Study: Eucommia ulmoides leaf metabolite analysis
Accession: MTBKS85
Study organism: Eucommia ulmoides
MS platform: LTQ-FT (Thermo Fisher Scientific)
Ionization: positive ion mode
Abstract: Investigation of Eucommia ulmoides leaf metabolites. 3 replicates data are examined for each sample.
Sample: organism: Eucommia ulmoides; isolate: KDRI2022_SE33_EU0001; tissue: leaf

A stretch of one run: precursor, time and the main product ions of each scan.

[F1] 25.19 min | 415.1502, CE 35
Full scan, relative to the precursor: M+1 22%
397.2153 0.010; 355.2004 0.023; 280.1061 0.022; 275.1849 1.000; 258.1011 0.798; 230.1916 0.045; 146.1228 0.426; 130.0682 0.243

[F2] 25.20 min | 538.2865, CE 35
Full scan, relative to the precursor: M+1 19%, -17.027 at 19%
528.6990 0.113; 525.7932 0.061; 521.8663 0.087; 521.2278 0.062; 520.1638 0.432; 513.6992 0.050; 511.1554 0.039; 510.2010 0.138; 503.1221 0.046; 495.1671 0.101; 494.2540 0.467; 491.9974 0.041; 478.5262 0.071; 476.2390 0.106; 471.9495 0.094; 462.1547 0.106; 460.3340 0.070; 454.3066 0.062; 447.9301 0.046; 439.2340 0.056; 419.9670 0.056; 411.1945 0.092; 407.3635 0.065; 396.2872 0.054; 392.2245 0.105; 391.3401 0.077; 376.0475 0.074; 375.1074 0.051; 373.0399 1.000; 368.3241 0.147; 363.1530 0.052; 348.1006 0.047; 337.2787 0.050; 322.2574 0.057; 294.1047 0.048; 209.1665 0.092

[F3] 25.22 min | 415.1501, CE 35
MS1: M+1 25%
355.2310 0.023; 280.1668 0.018; 275.1468 1.000; 258.0815 0.758; 230.1824 0.051; 146.1144 0.410; 130.1224 0.248

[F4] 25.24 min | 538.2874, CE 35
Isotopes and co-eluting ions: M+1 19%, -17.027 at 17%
529.4310 0.080; 521.7653 0.087; 520.9784 0.208; 520.1859 0.721; 515.6296 0.087; 510.2714 0.256; 503.2778 0.115; 494.1423 0.912; 492.5424 0.141; 486.2971 0.100; 476.2681 0.117; 472.4227 0.138; 467.6583 0.185; 462.0645 0.136; 459.2540 0.131; 457.8514 0.267; 456.8767 0.155; 451.7380 0.158; 447.3538 0.090; 434.2670 0.202; 427.3408 0.070; 408.2814 0.125; 407.4355 0.130; 398.1461 0.106; 381.4443 0.255; 374.9775 0.141; 374.1794 0.208; 373.0850 1.000; 369.1230 0.168; 364.9982 0.144; 363.0491 0.198; 305.3611 0.123; 296.2656 0.082; 263.1157 0.117; 209.0425 0.073; 175.1933 0.099

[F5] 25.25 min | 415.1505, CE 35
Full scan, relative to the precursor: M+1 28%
397.2475 0.012; 355.1229 0.029; 280.1194 0.022; 275.1285 1.000; 258.0932 0.800; 230.1992 0.051; 146.1204 0.430; 130.0875 0.237

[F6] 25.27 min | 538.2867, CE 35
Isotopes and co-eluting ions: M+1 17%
530.3696 0.066; 529.6949 0.072; 528.7055 0.154; 521.3913 0.134; 520.3244 1.000; 510.4102 0.076; 499.9266 0.054; 497.2451 0.113; 495.3553 0.165; 494.1431 0.569; 491.5952 0.086; 480.5037 0.057; 478.2983 0.080; 477.6815 0.052; 476.2799 0.134; 459.6854 0.164; 445.7352 0.143; 434.4268 0.049; 425.4144 0.065; 411.6842 0.051; 410.8036 0.062; 393.0666 0.051; 384.3212 0.055; 376.1624 0.185; 373.1984 0.338; 368.0878 0.162; 362.8995 0.071; 362.2404 0.127; 352.0958 0.065; 341.1888 0.088; 332.7488 0.059; 329.8394 0.058; 294.2067 0.052; 293.3248 0.070; 271.2234 0.051; 172.9941 0.060

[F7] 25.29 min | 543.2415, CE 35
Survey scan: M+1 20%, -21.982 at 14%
525.3300 0.147; 499.3606 0.013; 487.2232 0.150; 485.2889 0.022; 483.3705 0.010; 459.2111 0.144; 453.2950 0.038; 412.3110 0.018; 411.2402 0.612; 389.1879 0.021; 387.2869 0.012; 336.1579 0.012; 335.1158 1.000; 333.1287 0.526; 317.1833 0.040; 275.1940 0.110; 249.3083 0.015; 245.1327 0.015

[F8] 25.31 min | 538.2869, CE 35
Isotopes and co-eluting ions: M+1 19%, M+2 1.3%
529.9167 0.184; 528.8821 0.050; 526.3040 0.063; 523.9180 0.091; 521.2863 0.356; 520.2090 1.000; 516.5764 0.142; 511.0756 0.072; 510.2653 0.250; 508.3279 0.133; 502.2714 0.128; 500.7560 0.063; 494.1766 0.704; 493.0215 0.110; 480.8609 0.078; 477.1223 0.104; 476.2128 0.077; 473.1584 0.083; 472.1578 0.205; 462.3523 0.101; 455.1823 0.090; 450.1861 0.066; 448.1943 0.105; 383.0777 0.102; 375.8619 0.177; 373.1898 0.102; 370.2301 0.048; 369.2151 0.126; 363.0754 0.106; 341.4034 0.064; 334.2704 0.070; 308.3622 0.051; 300.9907 0.097; 283.2665 0.098; 266.1907 0.048; 205.0541 0.140

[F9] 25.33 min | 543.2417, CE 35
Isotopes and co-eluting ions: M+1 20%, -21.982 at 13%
525.2425 0.153; 499.3204 0.020; 487.1914 0.143; 485.2104 0.025; 483.3477 0.018; 459.2203 0.142; 453.2607 0.032; 412.2742 0.020; 411.2197 0.563; 389.1421 0.021; 336.1604 0.011; 335.1227 1.000; 333.1197 0.498; 317.0751 0.043; 275.1700 0.096; 245.1107 0.011

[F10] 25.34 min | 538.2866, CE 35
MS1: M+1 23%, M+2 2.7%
530.1885 0.083; 529.5599 0.046; 528.4928 0.036; 521.4225 0.088; 520.2407 1.000; 510.1553 0.069; 508.3618 0.096; 502.3441 0.112; 497.0591 0.048; 495.3194 0.050; 494.3043 0.263; 493.3967 0.065; 490.3232 0.032; 478.2282 0.182; 476.1450 0.109; 474.3609 0.037; 467.8716 0.064; 465.2281 0.050; 462.9147 0.050; 457.2236 0.084; 456.4592 0.029; 447.6599 0.037; 438.7812 0.034; 432.9645 0.048; 381.3674 0.034; 370.2266 0.029; 358.2224 0.046; 340.2563 0.046; 308.0611 0.044; 284.9518 0.068; 283.2681 0.045; 235.1848 0.051; 218.1409 0.070; 209.1480 0.030; 206.2196 0.083; 204.9458 0.078

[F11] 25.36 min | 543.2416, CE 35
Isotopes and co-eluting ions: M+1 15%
525.2280 0.129; 499.2964 0.026; 487.2767 0.130; 485.2434 0.056; 483.3552 0.011; 459.2308 0.126; 453.2271 0.029; 412.3269 0.022; 411.2414 0.554; 389.1589 0.010; 335.1350 1.000; 333.1256 0.467; 317.1391 0.037; 275.1726 0.081; 245.1203 0.012

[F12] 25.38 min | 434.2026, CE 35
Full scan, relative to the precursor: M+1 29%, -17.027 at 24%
416.7704 0.346; 416.1096 0.031; 399.0307 0.047; 362.6505 0.012; 309.0052 1.000; 308.3534 0.140; 294.1632 0.011; 293.1187 0.011; 290.7600 0.035; 288.1317 0.070; 272.9781 0.389; 272.2003 0.068; 270.9452 0.030; 254.9733 0.206; 253.9300 0.055; 252.7178 0.034; 242.9485 0.049; 237.1741 0.028; 230.9559 0.019; 225.0260 0.030; 218.9277 0.014; 216.9483 0.012; 201.1237 0.010; 175.0927 0.061; 165.0575 0.085; 164.1060 0.185; 163.0643 0.018; 147.0884 0.100; 145.0704 0.029; 133.1014 0.025; 129.0713 0.161; 127.0786 0.019

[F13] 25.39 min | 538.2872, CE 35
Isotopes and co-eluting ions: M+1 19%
529.1053 0.024; 521.1168 0.043; 520.2045 1.000; 508.5634 0.049; 506.1479 0.056; 502.1368 0.057; 497.2781 0.034; 494.4122 0.097; 493.4764 0.026; 490.2374 0.048; 480.8165 0.068; 479.2631 0.028; 477.3600 0.054; 476.3265 0.105; 466.4616 0.024; 463.0537 0.093; 448.2123 0.037; 435.2203 0.060; 433.2054 0.037; 404.4908 0.031; 399.1758 0.046; 397.2684 0.048; 393.2716 0.030; 391.9783 0.039; 378.1961 0.026; 376.1342 0.033; 364.3380 0.041; 358.1663 0.031; 339.9512 0.077; 323.1062 0.032; 318.1986 0.024; 308.1723 0.036; 294.2275 0.042; 293.2271 0.025; 224.2311 0.031; 205.0869 0.043

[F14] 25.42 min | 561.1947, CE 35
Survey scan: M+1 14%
543.2501 0.096; 531.3254 0.014; 513.2612 0.020; 400.1847 0.023; 399.1741 1.000; 381.1895 0.055; 365.2363 0.039; 363.1290 0.047; 351.1867 0.119; 309.0785 0.047; 202.1945 0.013

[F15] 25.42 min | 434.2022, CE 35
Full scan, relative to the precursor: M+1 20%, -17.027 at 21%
416.8093 0.317; 416.1605 0.035; 398.8962 0.060; 393.1004 0.010; 309.0631 1.000; 308.3093 0.102; 294.2007 0.028; 290.7773 0.037; 288.1322 0.078; 277.1526 0.015; 273.0404 0.456; 272.3271 0.116; 270.9476 0.037; 270.1715 0.011; 254.8368 0.274; 253.8311 0.026; 252.9212 0.031; 242.9700 0.067; 237.1726 0.023; 231.0422 0.017; 225.0389 0.025; 218.9928 0.012; 175.1584 0.047; 165.0691 0.066; 164.1522 0.180; 163.0535 0.017; 147.1249 0.090; 145.0805 0.027; 133.0642 0.018; 128.9934 0.142; 127.1082 0.011

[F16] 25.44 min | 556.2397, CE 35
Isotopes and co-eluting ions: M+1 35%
543.3558 0.140; 539.0855 0.497; 538.1411 0.332; 532.9481 0.114; 531.7562 0.197; 528.0579 0.120; 527.3712 0.173; 522.8134 0.103; 513.3442 0.072; 512.3248 0.374; 511.2022 0.204; 510.1437 0.154; 509.1910 0.111; 500.2382 0.091; 499.3024 0.175; 497.1720 0.106; 496.4415 0.359; 484.3342 0.106; 482.4066 0.109; 452.2820 0.076; 442.7369 0.189; 411.2866 0.095; 395.0334 0.063; 394.0740 1.000; 393.1122 0.386; 383.2087 0.105; 382.4358 0.089; 381.2310 0.212; 379.1273 0.127; 376.1132 0.344; 375.1678 0.107; 358.2738 0.292; 349.3487 0.368; 348.1367 0.082; 334.2262 0.083; 260.2167 0.059

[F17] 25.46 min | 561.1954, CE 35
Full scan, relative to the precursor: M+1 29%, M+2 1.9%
543.2064 0.076; 531.3168 0.013; 513.2311 0.015; 400.1952 0.022; 399.2043 1.000; 381.1042 0.058; 365.2239 0.048; 363.1482 0.039; 351.2192 0.112; 309.2523 0.031; 219.1695 0.010

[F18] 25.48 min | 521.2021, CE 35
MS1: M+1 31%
504.1924 0.516; 503.3102 0.863; 491.1709 0.137; 487.2408 0.125; 478.1747 0.130; 477.1737 0.151; 462.1473 0.086; 461.0505 0.477; 459.1739 0.315; 446.2006 0.134; 440.7391 0.198; 439.1235 0.082; 432.0599 0.094; 431.3696 0.063; 418.1926 0.069; 417.4337 0.258; 414.3443 0.077; 401.3033 0.077; 389.2568 0.775; 382.3263 0.066; 375.3438 1.000; 373.3243 0.129; 363.0546 0.102; 359.0706 0.241; 356.2281 0.109; 354.2466 0.136; 351.2001 0.125; 341.2236 0.081; 323.1058 0.274; 311.3398 0.111; 275.1885 0.073; 248.8917 0.221; 237.2673 0.114; 217.0662 0.188; 205.2625 0.139; 163.0749 0.182

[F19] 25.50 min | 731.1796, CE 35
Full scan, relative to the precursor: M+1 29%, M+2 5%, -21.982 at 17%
713.2010 0.023; 701.2584 0.010; 569.3262 0.035; 539.0341 0.024; 377.0900 1.000; 359.1630 0.021

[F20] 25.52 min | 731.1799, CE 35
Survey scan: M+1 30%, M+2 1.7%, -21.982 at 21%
713.3157 0.019; 569.1791 0.023; 539.1246 0.017; 377.1220 1.000; 359.2204 0.027

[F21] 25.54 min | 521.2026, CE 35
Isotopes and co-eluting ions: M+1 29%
504.2410 0.385; 503.1759 0.388; 494.5533 0.058; 489.0735 0.094; 486.3577 0.120; 477.2484 0.134; 473.2766 0.264; 471.1450 0.086; 448.4747 0.097; 446.0770 0.236; 442.1655 0.079; 434.4099 0.074; 431.0546 0.094; 419.9531 0.058; 415.2980 0.087; 404.3987 0.092; 389.1478 0.226; 375.2565 1.000; 373.9737 0.121; 372.3572 0.137; 360.4122 0.076; 359.7917 0.140; 359.1674 0.083; 356.2115 0.063; 355.1063 0.125; 337.3788 0.085; 336.1941 0.102; 335.0187 0.057; 321.1799 0.084; 318.1666 0.076; 311.3734 0.157; 302.2173 0.254; 283.2189 0.105; 275.2640 0.059; 218.0287 0.077; 204.9560 0.237

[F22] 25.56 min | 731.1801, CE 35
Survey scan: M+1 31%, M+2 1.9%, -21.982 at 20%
713.1734 0.029; 569.2477 0.017; 539.1322 0.024; 377.1187 1.000; 359.1610 0.022

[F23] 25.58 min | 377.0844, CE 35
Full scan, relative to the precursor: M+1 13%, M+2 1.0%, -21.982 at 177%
359.0854 1.000; 331.1920 0.110; 315.1784 0.024; 309.0816 0.209; 307.9889 0.060; 215.1585 0.189; 203.1153 0.023; 197.1177 0.034; 185.1169 0.048; 179.1266 0.019

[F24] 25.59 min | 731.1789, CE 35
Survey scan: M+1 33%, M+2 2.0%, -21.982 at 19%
713.1888 0.018; 539.1835 0.015; 377.1248 1.000; 359.1725 0.023

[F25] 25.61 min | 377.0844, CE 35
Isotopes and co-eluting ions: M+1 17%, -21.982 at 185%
359.1199 1.000; 331.1510 0.129; 315.2235 0.021; 308.9960 0.189; 307.9565 0.057; 215.0840 0.202; 203.1325 0.029; 197.0745 0.035; 185.0292 0.054; 179.0126 0.015

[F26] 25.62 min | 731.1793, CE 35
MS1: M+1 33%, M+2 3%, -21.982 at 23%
713.2075 0.013; 539.1428 0.010; 377.1295 1.000; 359.1871 0.026

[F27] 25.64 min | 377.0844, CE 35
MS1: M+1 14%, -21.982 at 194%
359.1065 1.000; 331.0830 0.113; 315.1991 0.021; 308.9650 0.182; 307.9944 0.050; 215.1334 0.216; 203.1057 0.025; 197.0998 0.035; 185.0914 0.044; 179.0848 0.021

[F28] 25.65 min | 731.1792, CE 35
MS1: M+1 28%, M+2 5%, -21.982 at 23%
713.1390 0.017; 539.0577 0.013; 377.1072 1.000; 359.1340 0.025

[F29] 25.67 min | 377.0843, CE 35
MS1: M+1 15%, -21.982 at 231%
359.1226 1.000; 331.0994 0.118; 315.1477 0.021; 309.0241 0.175; 308.1273 0.062; 215.0654 0.191; 203.0853 0.024; 197.0939 0.034; 185.1098 0.049; 179.0681 0.018

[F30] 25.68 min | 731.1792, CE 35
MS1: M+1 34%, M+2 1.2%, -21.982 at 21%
713.2870 0.013; 377.0904 1.000; 359.1772 0.023

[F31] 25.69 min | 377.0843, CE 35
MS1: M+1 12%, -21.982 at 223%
359.1191 1.000; 331.0981 0.115; 315.1384 0.023; 309.0715 0.196; 307.9728 0.069; 215.1383 0.187; 203.0492 0.028; 197.0630 0.033; 185.1236 0.053; 179.1138 0.016

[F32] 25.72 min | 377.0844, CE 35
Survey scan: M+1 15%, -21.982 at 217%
359.0803 1.000; 331.0964 0.122; 315.1570 0.017; 309.0590 0.186; 308.0065 0.069; 215.0769 0.180; 203.1284 0.026; 197.0803 0.029; 185.1100 0.054; 179.0778 0.016

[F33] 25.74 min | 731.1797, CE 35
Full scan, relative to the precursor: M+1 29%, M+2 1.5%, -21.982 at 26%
713.2717 0.026; 539.1908 0.024; 377.1238 1.000; 359.1767 0.025

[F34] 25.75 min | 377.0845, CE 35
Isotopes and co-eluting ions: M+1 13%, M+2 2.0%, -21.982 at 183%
359.1000 1.000; 331.1070 0.119; 315.1300 0.018; 308.9879 0.238; 307.9916 0.082; 215.1859 0.192; 203.1336 0.027; 197.0369 0.029; 185.0846 0.048; 179.1052 0.018

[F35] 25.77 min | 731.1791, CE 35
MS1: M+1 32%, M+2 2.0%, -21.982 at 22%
713.2725 0.034; 569.1431 0.019; 539.1944 0.030; 377.1148 1.000; 359.1749 0.027

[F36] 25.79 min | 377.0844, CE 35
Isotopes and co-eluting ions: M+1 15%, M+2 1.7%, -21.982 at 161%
359.0959 1.000; 331.1351 0.112; 315.1625 0.022; 309.0041 0.301; 307.9908 0.088; 215.0897 0.190; 203.0528 0.025; 197.0971 0.030; 185.0666 0.050; 179.0431 0.016

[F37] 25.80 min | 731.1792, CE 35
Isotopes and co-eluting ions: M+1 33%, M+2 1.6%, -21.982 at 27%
713.2587 0.051; 685.2111 0.013; 569.1412 0.028; 539.1204 0.037; 377.1278 1.000; 359.1176 0.024

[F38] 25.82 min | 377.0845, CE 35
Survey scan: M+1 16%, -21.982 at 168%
359.0751 1.000; 331.1017 0.108; 315.1432 0.023; 308.9736 0.384; 307.9819 0.131; 215.1557 0.189; 203.1020 0.026; 197.0430 0.032; 185.0954 0.048; 179.1025 0.013

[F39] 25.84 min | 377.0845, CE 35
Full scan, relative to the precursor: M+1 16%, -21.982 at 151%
359.0926 1.000; 331.1131 0.113; 315.1575 0.025; 308.9928 0.489; 308.0342 0.152; 243.2576 0.020; 215.1628 0.188; 203.0926 0.023; 197.0930 0.026; 185.0958 0.054; 179.1461 0.022

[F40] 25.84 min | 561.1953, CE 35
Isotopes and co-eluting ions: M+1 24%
543.1889 0.072; 531.0436 0.014; 400.2644 0.026; 399.1920 1.000; 381.1284 0.056; 365.1295 0.040; 363.1369 0.041; 351.2089 0.105; 309.2267 0.050
